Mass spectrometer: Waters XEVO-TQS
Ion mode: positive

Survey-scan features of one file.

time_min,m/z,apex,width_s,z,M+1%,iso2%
15.75,838.003,2.7e6,25,-,-,-
15.75,838.579,2.7e6,25,-,-,-
15.75,836.914,2.4e6,19,-,-,-
15.80,618.138,6.1e6,25,-,-,-
15.80,617.882,6.1e6,16,-,-,-
15.80,617.754,5.9e6,19,-,-,-
15.80,618.010,5.9e6,19,-,-,-
15.80,574.739,5.9e6,16,-,-,-
15.80,602.136,5.6e6,16,-,-,-
15.80,602.520,5.6e6,16,-,-,-
15.80,618.330,5.5e6,19,-,-,-
15.80,601.687,5.4e6,35,-,-,-
15.80,550.095,5.2e6,44,-,-,-
15.80,618.522,5.1e6,19,-,-,-
15.80,602.200,5.1e6,25,-,-,-
15.80,602.071,5.1e6,19,-,-,-
15.80,601.815,4.8e6,25,-,-,-
15.80,600.791,4.8e6,19,-,-,-
15.80,618.458,4.8e6,19,-,-,-
15.80,602.263,4.7e6,19,-,-,-
15.80,601.879,4.7e6,19,-,-,-
15.80,602.007,4.4e6,28,-,-,-
15.80,602.584,4.4e6,16,-,-,-
15.80,602.328,4.3e6,19,-,-,-
15.80,601.944,4.2e6,16,-,-,-
15.80,618.650,4.1e6,16,-,-,-
15.80,602.392,4.0e6,22,-,-,-
15.80,845.107,3.7e6,13,-,-,-
15.80,831.218,3.7e6,13,-,-,-
15.80,838.643,3.3e6,25,-,-,-
15.80,845.491,3.2e6,25,-,-,-
15.80,838.707,2.9e6,19,-,-,-
15.80,840.243,2.8e6,13,-,-,-
15.80,589.142,2.8e6,19,-,-,-
15.80,838.195,2.6e6,19,-,-,-
15.86,592.790,5.9e6,19,-,-,-
15.86,550.287,5.2e6,66,-,-,-
15.86,846.835,5.1e6,13,-,-,-
15.86,602.456,4.2e6,19,-,-,-
15.86,593.558,4.2e6,16,-,-,-
